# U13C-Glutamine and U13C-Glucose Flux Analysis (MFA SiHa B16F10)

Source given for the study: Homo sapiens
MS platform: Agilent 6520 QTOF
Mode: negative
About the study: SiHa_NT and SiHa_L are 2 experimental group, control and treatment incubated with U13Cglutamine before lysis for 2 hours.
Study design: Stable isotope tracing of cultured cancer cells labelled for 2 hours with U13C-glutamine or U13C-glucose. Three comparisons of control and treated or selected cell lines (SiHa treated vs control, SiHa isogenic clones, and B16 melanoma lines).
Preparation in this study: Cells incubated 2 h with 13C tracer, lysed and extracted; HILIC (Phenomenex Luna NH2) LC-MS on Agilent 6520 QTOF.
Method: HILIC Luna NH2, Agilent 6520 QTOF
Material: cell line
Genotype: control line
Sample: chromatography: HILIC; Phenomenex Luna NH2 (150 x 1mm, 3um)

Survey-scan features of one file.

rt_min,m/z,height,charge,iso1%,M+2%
15.32,464.097,1.3e3,-,-,-
15.32,193.060,1.2e3,-,-,-
15.34,443.122,1.4e3,-,-,-
15.35,120.019,1.2e3,-,-,-
15.37,238.906,1.4e3,-,-,-
15.39,372.023,2.9e3,-,-,-
15.39,351.043,1.7e3,-,-,-
15.39,154.031,1.6e3,-,-,-
15.39,374.029,1.5e3,-,-,-
15.40,275.107,1.8e3,-,-,-
15.44,331.071,3.6e3,-,-,-
15.44,272.090,2.6e3,-,-,-
15.44,196.994,1.9e3,-,-,-
15.44,274.089,1.4e3,-,-,-
15.45,431.230,1.7e3,-,-,-
15.47,352.048,3.2e3,-,-,-
15.47,332.073,3.2e3,-,-,-
15.47,177.035,2.1e3,-,-,-
15.47,394.005,1.4e3,-,-,-
15.49,233.925,2.4e3,-,-,-
15.49,343.213,1.3e3,-,-,-
15.50,143.047,1.6e3,-,-,-
15.50,391.007,1.5e3,-,-,-
15.54,408.108,1.2e3,-,-,-
15.55,317.025,1.9e3,-,-,-
15.55,195.041,1.3e3,-,-,-
15.55,641.210,1.3e3,-,-,-
15.57,232.065,1.2e3,-,-,-
15.59,356.051,3.5e3,-,-,-
15.59,271.096,1.8e3,-,-,-
15.60,548.147,2.5e3,-,-,-
15.60,520.985,1.4e3,-,-,-
15.60,604.992,1.2e3,1,57,-
15.62,480.996,3.1e3,-,-,-
15.62,198.913,2.0e3,-,-,-
15.62,405.159,1.7e3,-,-,-
15.62,457.036,1.5e3,-,-,-
15.62,255.234,1.5e3,-,-,-
15.62,276.943,1.2e3,-,-,-
15.64,729.090,1.5e3,1,46,-
15.64,195.044,1.4e3,-,-,-
15.69,267.093,3.4e3,-,-,-
15.69,727.148,1.2e3,-,-,-
15.70,216.922,2.6e3,-,-,-
15.70,272.089,1.5e3,-,-,-
15.72,310.900,2.1e3,-,-,-
15.72,247.053,1.8e3,-,-,-
15.72,455.102,1.2e3,-,-,-
15.75,245.113,2.0e3,-,-,-
15.75,501.030,1.7e3,-,-,-
15.75,569.030,1.5e3,-,-,-
15.75,146.031,1.3e3,-,-,-
15.75,605.004,1.2e3,-,-,-
15.77,454.112,2.9e3,-,-,-
15.77,198.965,2.1e3,-,-,-
15.77,137.072,2.1e3,-,-,-
15.77,729.161,1.9e3,-,-,-
15.77,725.192,1.5e3,-,-,-
15.77,515.009,1.4e3,-,-,-
15.77,479.046,1.4e3,-,-,-
15.77,238.903,1.3e3,-,-,-
15.79,310.103,3.1e3,-,-,-
15.79,239.060,2.9e3,-,-,-
15.79,271.098,1.6e3,-,-,-
15.79,769.156,1.3e3,1,38,-
15.79,603.044,1.3e3,1,46,-
15.80,685.199,1.8e3,1,41,-
15.80,751.146,1.5e3,-,-,-
15.80,352.074,1.5e3,-,-,-
15.80,547.049,1.4e3,-,-,-
15.80,491.052,1.4e3,-,-,-
15.82,228.128,3.7e3,-,-,-
15.82,285.101,2.9e3,-,-,-
15.82,357.089,2.8e3,-,-,-
15.82,707.183,2.3e3,1,42,-
15.82,234.925,2.2e3,-,-,-
15.82,409.049,1.6e3,-,-,-
15.82,667.190,1.4e3,-,-,-
15.82,455.097,1.3e3,1,43,-
15.82,585.033,1.3e3,-,-,-
15.82,495.025,1.2e3,-,-,-
15.82,186.974,1.2e3,-,-,-
15.82,283.117,1.1e3,-,-,-
15.84,377.056,2.4e3,-,-,-
15.84,334.096,2.2e3,-,-,-
15.84,335.095,1.4e3,-,-,-
15.85,389.074,1.4e3,-,-,-
15.85,314.925,1.4e3,-,-,-
15.85,689.173,1.2e3,-,-,-
15.87,192.070,2.2e3,-,-,-
15.87,247.056,1.6e3,-,-,-
15.87,389.079,1.4e3,-,-,-
15.87,551.023,1.1e3,-,-,-
15.89,192.067,2.2e3,-,-,-
15.89,275.108,1.5e3,-,-,-
15.89,203.071,1.4e3,-,-,-
15.89,157.120,1.3e3,-,-,-
15.89,255.021,1.3e3,-,-,-
15.90,461.039,2.2e3,-,-,-
15.90,999.921,1.3e3,-,-,-
